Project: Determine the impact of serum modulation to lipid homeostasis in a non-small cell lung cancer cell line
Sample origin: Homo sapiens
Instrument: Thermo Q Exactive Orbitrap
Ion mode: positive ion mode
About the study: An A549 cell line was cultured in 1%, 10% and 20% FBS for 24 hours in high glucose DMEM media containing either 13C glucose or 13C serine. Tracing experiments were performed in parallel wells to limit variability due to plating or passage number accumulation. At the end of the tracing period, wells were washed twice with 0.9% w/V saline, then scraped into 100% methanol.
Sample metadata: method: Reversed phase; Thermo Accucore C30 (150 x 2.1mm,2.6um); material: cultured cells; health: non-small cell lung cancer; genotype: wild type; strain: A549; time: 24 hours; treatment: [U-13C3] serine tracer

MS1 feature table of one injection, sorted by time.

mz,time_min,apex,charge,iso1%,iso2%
791.307,15.96,3.5e5,1,33,-
774.280,15.96,1.6e5,1,29,-
636.496,15.96,1.1e5,1,35,-
501.464,15.96,9.3e4,-,-,-
819.339,15.97,1.2e5,1,38,-
647.422,15.99,3.3e5,1,42,-
717.553,15.99,2.2e5,1,40,-
828.554,16.00,1.5e5,1,46,-
726.485,16.00,1.3e5,1,47,-
447.346,16.01,1.4e5,1,41,-
469.328,16.01,8.6e4,-,-,-
612.556,16.03,8.1e4,-,-,-
566.456,16.04,1.2e5,-,-,-
690.506,16.04,9.9e4,-,-,-
594.581,16.06,1.1e5,1,43,-
780.539,16.08,4.6e5,-,-,-
750.564,16.08,3.1e5,1,42,-
566.552,16.08,1.8e5,1,35,-
531.474,16.08,1.5e5,1,36,-
554.551,16.08,1.2e5,1,36,-
509.492,16.08,9.3e4,1,46,-
526.519,16.09,2.4e5,1,35,-
888.574,16.09,2.3e5,1,49,-
549.524,16.09,1.1e5,1,37,-
781.542,16.11,1.8e5,1,30,-
817.497,16.11,8.6e4,1,62,-
812.543,16.12,2.9e5,1,44,-
283.069,16.14,2.4e5,-,-,-
712.527,16.15,2.5e5,-,-,-
854.569,16.16,2.0e5,-,-,-
485.339,16.17,9.1e4,-,-,-
492.441,16.18,3.5e5,1,35,-
703.509,16.18,1.8e5,-,-,-
668.465,16.19,1.7e5,1,37,-
713.530,16.19,1.2e5,-,-,-
596.560,16.19,1.2e5,-,-,-
736.490,16.19,1.2e5,1,59,-
807.558,16.20,1.5e5,1,29,-
340.357,16.22,2.0e5,1,19,-
878.569,16.22,1.7e5,1,67,23
779.541,16.24,7.0e5,-,-,-
843.514,16.25,4.0e5,1,55,13
865.496,16.25,1.7e5,1,62,-
776.579,16.25,1.6e5,1,51,-
821.532,16.25,1.4e5,1,47,-
800.519,16.25,1.1e5,1,43,-
774.280,16.26,5.0e5,1,27,-
819.338,16.26,2.8e5,1,39,-
339.289,16.26,1.9e5,1,21,-
758.284,16.26,1.6e5,-,-,-
662.511,16.26,1.2e5,-,-,-
830.553,16.26,8.2e4,-,-,-
776.296,16.27,3.4e5,1,26,-
796.262,16.27,2.4e5,1,31,-
385.273,16.27,1.7e5,1,30,-
798.278,16.27,1.3e5,1,41,-
821.354,16.27,1.0e5,1,55,-
729.525,16.28,2.9e5,-,-,-
728.522,16.30,6.6e5,-,-,-
817.560,16.30,8.8e4,-,-,-
1356.797,16.32,1.9e5,1,81,61
751.566,16.32,1.1e5,-,-,-
1378.780,16.33,3.6e5,1,80,50
711.875,16.33,1.4e5,2,76,-
688.527,16.33,9.2e4,1,50,-
804.609,16.33,8.6e4,-,-,-
758.446,16.34,8.1e4,-,-,-
750.564,16.35,2.5e5,-,-,-
730.528,16.36,1.5e5,-,-,-
738.484,16.37,1.1e5,1,49,-
744.259,16.39,4.6e5,-,-,-
746.258,16.40,2.0e5,-,-,-
1153.719,16.42,2.0e5,1,78,52
1175.701,16.42,1.2e5,1,61,40
745.260,16.43,2.9e5,-,-,-
516.426,16.43,2.4e5,-,-,-
826.535,16.43,2.2e5,-,-,-
739.514,16.43,1.0e5,-,-,-
864.574,16.44,1.2e5,1,55,-
725.511,16.44,1.0e5,-,-,-
781.499,16.45,1.3e5,-,-,-
1170.747,16.45,1.2e5,1,84,73
791.527,16.45,9.3e4,1,57,-
814.558,16.45,8.7e4,-,-,-
827.538,16.46,1.1e5,1,34,-
709.608,16.46,1.1e5,-,-,-
747.257,16.46,9.6e4,-,-,-
521.381,16.46,9.5e4,-,-,-
750.503,16.46,8.1e4,-,-,-
732.596,16.47,7.2e5,1,39,10
766.537,16.47,2.4e5,1,51,-
952.300,16.47,2.1e5,1,79,72
508.188,16.47,1.4e5,-,-,-
876.551,16.47,1.2e5,1,49,-
742.477,16.48,1.5e5,1,42,-
517.429,16.48,9.6e4,-,-,-
597.332,16.49,8.8e4,-,-,-
716.521,16.51,2.4e5,-,-,-
891.300,16.51,8.5e4,-,-,-
366.372,16.52,6.3e5,1,23,-
388.354,16.52,9.2e4,-,-,-
634.479,16.53,2.4e5,1,37,-
694.538,16.54,6.1e5,1,45,-
650.511,16.55,3.0e5,1,37,-
717.524,16.55,1.1e5,-,-,-
642.628,16.55,1.1e5,-,-,-
532.410,16.56,3.4e5,1,19,-
624.592,16.56,1.2e5,-,-,-
734.498,16.57,1.6e5,1,39,-
729.543,16.58,5.1e5,-,-,-
540.503,16.58,3.6e5,1,37,-
553.390,16.59,4.4e5,-,-,-
880.584,16.59,4.0e5,1,54,-
451.450,16.59,8.5e4,-,-,-
776.519,16.60,2.8e5,1,42,-
576.464,16.60,2.0e5,-,-,-
708.553,16.61,1.5e5,-,-,-
794.491,16.61,9.1e4,-,-,-
760.200,16.62,5.9e5,1,63,44
694.479,16.62,8.4e4,-,-,-
554.392,16.62,1.4e5,-,-,-
794.554,16.62,1.2e5,-,-,-
762.505,16.63,2.1e5,1,50,31
340.357,16.64,5.2e5,1,27,-
564.430,16.64,1.4e5,-,-,-
763.198,16.64,1.1e5,-,-,-
662.475,16.65,8.5e4,-,-,-
569.382,16.67,8.1e4,-,-,-
784.462,16.68,1.4e5,-,-,-
720.553,16.69,3.0e5,1,47,-
676.527,16.69,1.9e5,1,45,-
700.233,16.69,1.9e5,1,49,39
1375.840,16.71,1.7e5,1,77,65
608.464,16.72,2.7e5,1,32,-
798.277,16.72,2.0e5,1,36,-
758.285,16.72,1.2e5,-,-,-
750.504,16.72,9.6e4,-,-,-
926.574,16.72,8.8e4,1,59,-
776.296,16.73,3.1e5,1,42,-
811.481,16.73,1.1e5,-,-,-
793.323,16.73,1.0e5,-,-,-
821.354,16.73,1.0e5,-,-,-
774.280,16.74,3.4e5,1,32,-
791.306,16.74,2.7e5,1,41,-
513.536,16.74,1.4e5,-,-,-
699.540,16.74,1.0e5,-,-,-
891.299,16.74,1.0e5,-,-,-
742.537,16.75,2.8e5,-,-,-
796.262,16.75,2.1e5,1,27,-
837.641,16.75,1.2e5,1,60,-
434.169,16.75,9.7e4,-,-,-
877.634,16.76,6.7e5,1,44,15
712.490,16.76,2.0e5,1,49,-
854.646,16.76,1.3e5,-,-,-
819.337,16.76,1.2e5,1,45,-
271.115,16.77,9.9e4,-,-,-
923.290,16.78,8.8e4,-,-,-
688.491,16.80,3.5e5,1,45,32
810.478,16.80,1.1e5,-,-,-
743.541,16.81,1.2e5,-,-,-
753.523,16.82,5.9e5,-,-,-
852.558,16.82,1.9e5,1,43,-
769.498,16.83,8.7e4,-,-,-
663.417,16.84,3.4e5,1,48,-
762.541,16.84,8.1e4,-,-,-
599.503,16.85,2.0e5,-,-,-
840.574,16.85,1.3e5,1,51,-
876.559,16.86,6.2e5,1,51,35
881.514,16.88,1.7e5,1,57,-
600.506,16.88,8.2e4,-,-,-
792.553,16.89,4.4e5,1,47,-
760.488,16.89,1.6e5,1,52,-
692.567,16.89,1.5e5,-,-,-
597.487,16.89,9.4e4,1,51,-
549.487,16.90,9.3e4,-,-,-
906.601,16.91,9.3e4,1,70,-
625.518,16.92,3.9e5,1,46,-
885.548,16.93,1.8e5,1,54,-
929.511,16.94,1.2e5,1,60,-
907.530,16.95,3.1e5,1,57,-
368.388,16.95,9.3e4,-,-,-
632.277,16.96,1.1e5,-,-,-
649.304,16.96,8.5e4,-,-,-
586.438,16.96,4.7e5,1,39,-
341.099,16.97,1.7e5,-,-,-
631.495,16.97,9.4e4,-,-,-
447.346,16.97,8.9e4,-,-,-
591.225,16.97,8.4e4,-,-,-
818.568,16.98,5.6e5,1,59,17
714.504,16.98,4.1e5,-,-,-
891.300,16.98,2.0e5,1,39,-
326.128,16.98,1.5e5,-,-,-
610.576,16.98,1.1e5,1,52,-
874.273,16.98,9.5e4,-,-,-
285.184,16.98,9.4e4,-,-,-
425.214,16.98,8.2e4,-,-,-
719.569,16.99,1.9e5,1,49,33
662.511,16.99,1.5e5,1,51,-
787.521,16.99,9.6e4,-,-,-
814.537,17.00,1.1e5,1,49,-
575.501,17.00,9.7e4,-,-,-
818.509,17.01,1.7e5,1,45,-
417.729,17.01,1.7e5,-,-,-
788.522,17.01,1.1e5,1,41,-
870.521,17.01,9.1e4,1,48,-
519.138,17.02,2.1e5,-,-,-
860.494,17.02,1.4e5,1,51,-
484.348,17.02,1.0e5,-,-,-
640.586,17.03,4.8e5,1,40,-
503.107,17.03,2.9e5,-,-,-
748.584,17.03,8.1e4,-,-,-
715.508,17.04,1.8e5,-,-,-
720.496,17.04,1.2e5,1,52,-
887.512,17.05,1.1e5,-,-,-
520.138,17.05,8.2e4,-,-,-
737.506,17.06,1.4e5,-,-,-
415.036,17.06,9.2e4,-,-,-
504.107,17.07,1.0e5,-,-,-
844.524,17.07,8.9e4,-,-,-
675.588,17.08,4.4e5,1,41,-
513.536,17.08,1.8e5,1,34,-
692.592,17.08,1.2e5,-,-,-
714.574,17.08,8.1e4,-,-,-
578.436,17.10,9.1e4,-,-,-
738.541,17.11,2.1e5,1,52,-
1026.319,17.11,1.8e5,1,79,76
1004.283,17.11,8.2e4,-,-,-
798.279,17.12,1.4e5,-,-,-
776.297,17.12,1.3e5,-,-,-
417.227,17.13,3.6e5,-,-,-
840.573,17.13,2.0e5,1,46,28
709.556,17.13,1.5e5,-,-,-
686.509,17.13,1.5e5,1,50,-
519.513,17.13,1.1e5,-,-,-
763.521,17.14,1.3e5,-,-,-
776.522,17.15,8.7e4,1,53,-
818.278,17.16,3.8e5,1,78,54
708.553,17.16,3.8e5,-,-,-
722.567,17.16,2.5e5,-,-,-
721.546,17.16,1.7e5,-,-,-
882.600,17.17,5.5e5,1,54,18
538.555,17.17,4.2e5,1,42,-
831.553,17.17,1.3e5,-,-,-
598.490,17.17,8.7e4,-,-,-
604.347,17.17,8.3e4,-,-,-
607.390,17.18,3.8e5,1,41,-
521.528,17.18,3.4e5,1,30,-
624.417,17.18,2.4e5,1,39,-
652.448,17.18,1.7e5,1,43,-
689.531,17.18,1.1e5,-,-,-
566.587,17.18,1.1e5,-,-,-
708.495,17.19,1.4e5,1,41,-
608.597,17.20,2.4e5,1,30,-
597.487,17.20,1.9e5,-,-,-
591.571,17.20,1.0e5,-,-,-
543.511,17.20,8.7e4,-,-,-
760.488,17.21,3.8e5,1,43,42
810.575,17.21,3.3e5,1,24,-
638.269,17.21,8.4e4,-,-,-
782.470,17.22,1.3e5,1,53,-
413.120,17.22,9.6e4,-,-,-
734.568,17.24,5.4e5,1,48,9
573.520,17.24,1.3e5,1,46,-
817.554,17.24,1.0e5,-,-,-
466.534,17.25,4.5e5,1,30,-
568.565,17.25,2.6e5,1,39,-
596.597,17.25,1.2e5,-,-,-
551.539,17.25,1.1e5,-,-,-
786.503,17.25,5.3e5,1,54,37
808.486,17.25,1.9e5,1,52,40
708.511,17.25,1.8e5,-,-,-
734.511,17.25,9.0e4,-,-,-
902.574,17.26,2.6e5,-,-,-
623.502,17.26,2.5e5,1,44,-
845.589,17.26,1.7e5,1,42,-
638.607,17.26,1.2e5,-,-,-
339.288,17.26,1.1e5,-,-,-
880.581,17.26,9.0e4,-,-,-
254.161,17.26,8.2e4,-,-,-
793.577,17.27,9.7e4,-,-,-
261.087,17.28,2.6e5,-,-,-
666.638,17.28,9.6e4,-,-,-
816.550,17.29,2.0e5,-,-,-
389.111,17.29,1.7e5,-,-,-
750.563,17.29,1.7e5,-,-,-
250.086,17.29,1.1e5,-,-,-
709.514,17.29,8.3e4,-,-,-
693.581,17.30,1.4e5,-,-,-
840.552,17.30,1.0e5,1,68,-
842.562,17.30,8.6e4,-,-,-
702.506,17.31,2.3e5,-,-,-
886.508,17.31,1.1e5,-,-,-
835.219,17.33,3.6e5,1,83,44
691.573,17.33,2.9e5,1,48,-
784.518,17.33,1.5e5,-,-,-
540.502,17.33,1.5e5,-,-,-
768.493,17.33,1.4e5,-,-,-
796.575,17.34,4.0e5,-,-,-
715.545,17.34,1.9e5,-,-,-
890.573,17.34,1.7e5,-,-,-
908.615,17.34,1.5e5,-,-,-
712.525,17.34,1.4e5,1,61,-
794.508,17.34,1.4e5,-,-,-
399.250,17.34,1.2e5,-,-,-
862.624,17.34,1.2e5,-,-,-
736.584,17.34,1.1e5,-,-,-
751.567,17.34,1.0e5,-,-,-
746.512,17.34,1.0e5,-,-,-
833.239,17.34,9.8e4,-,-,-
521.503,17.35,1.3e5,-,-,-
607.456,17.35,1.2e5,-,-,-
512.378,17.35,1.1e5,-,-,-
820.524,17.35,8.6e4,-,-,-
834.217,17.36,5.3e5,-,-,-
493.471,17.36,4.2e5,-,-,-
688.527,17.36,2.8e5,-,-,-
941.670,17.36,1.8e5,-,-,-
343.294,17.36,1.6e5,-,-,-
766.573,17.37,6.8e5,-,-,-
740.557,17.37,6.0e5,1,51,16
844.522,17.37,5.8e5,1,46,-
793.540,17.37,5.4e5,-,-,-
714.541,17.37,4.6e5,-,-,-
783.513,17.37,3.6e5,-,-,-
1065.846,17.37,2.9e5,2,113,-
766.059,17.37,2.3e5,1,70,-
1106.820,17.37,2.1e5,1,69,-
1009.827,17.37,1.9e5,1,59,-
1128.836,17.37,1.7e5,2,139,-
556.172,17.37,1.5e5,-,-,-
810.531,17.37,1.4e5,-,-,-
698.358,17.37,1.2e5,-,-,-
248.058,17.37,1.0e5,-,-,-
785.513,17.37,1.0e5,-,-,-
496.274,17.37,9.5e4,-,-,-
342.107,17.37,9.1e4,-,-,-
726.055,17.38,6.8e5,1,55,-
715.565,17.38,3.8e5,2,47,-
776.557,17.38,2.2e5,2,75,-
1117.846,17.38,1.8e5,1,100,-
338.143,17.38,1.3e5,-,-,-
276.949,17.38,1.2e5,-,-,-
645.272,17.38,1.2e5,-,-,-
588.315,17.38,1.1e5,-,-,-
615.449,17.38,9.2e4,-,-,-
443.340,17.38,8.7e4,-,-,-
752.556,17.39,4.4e5,-,-,-
685.564,17.39,2.6e5,-,-,-
789.535,17.39,2.0e5,-,-,-
219.195,17.39,1.4e5,-,-,-
552.273,17.39,1.2e5,-,-,-
714.561,17.40,4.6e5,2,94,-
1076.838,17.40,3.2e5,2,146,-
859.649,17.40,2.3e5,1,56,-
338.180,17.40,2.0e5,-,-,-
814.538,17.40,1.7e5,-,-,-
249.133,17.40,1.1e5,-,-,-
763.412,17.40,1.1e5,-,-,-
588.352,17.40,1.1e5,-,-,-
768.578,17.40,8.8e4,-,-,-
644.493,17.40,8.8e4,-,-,-
794.545,17.41,2.8e5,1,53,-
753.542,17.41,2.2e5,-,-,-
510.487,17.41,1.0e5,-,-,-
371.326,17.41,9.5e4,-,-,-
1067.830,17.42,3.3e5,2,104,-
1078.317,17.42,2.2e5,2,190,-
1107.322,17.42,1.8e5,-,-,-
787.524,17.42,1.6e5,1,60,-
1117.343,17.42,1.4e5,-,-,-
556.441,17.42,9.5e4,-,-,-
723.548,17.42,9.5e4,-,-,-
727.037,17.43,6.1e5,2,84,-
862.611,17.43,2.6e5,-,-,-
790.588,17.43,2.2e5,-,-,-
774.251,17.43,2.0e5,1,74,55
817.556,17.43,1.3e5,-,-,-
600.467,17.43,1.3e5,-,-,-
833.240,17.43,1.2e5,-,-,-
622.480,17.43,1.1e5,-,-,-
394.196,17.43,9.9e4,-,-,-
470.259,17.43,9.8e4,-,-,-
797.508,17.44,2.1e5,-,-,-
729.021,17.44,1.9e5,-,-,-
501.381,17.44,1.5e5,-,-,-
654.601,17.44,1.0e5,-,-,-
614.177,17.44,1.0e5,-,-,-
424.362,17.44,9.7e4,-,-,-
586.336,17.44,9.3e4,-,-,-
716.045,17.45,6.5e5,2,54,-
813.536,17.45,3.3e5,-,-,-
1067.327,17.45,2.2e5,-,-,-
538.554,17.45,1.6e5,-,-,-
1070.793,17.45,1.5e5,-,-,-
273.338,17.45,1.4e5,-,-,-
1068.809,17.45,1.3e5,2,189,-
429.372,17.45,1.1e5,-,-,-
716.558,17.46,6.1e5,-,-,-
676.525,17.46,4.6e5,1,38,-
717.527,17.46,4.4e5,2,90,-
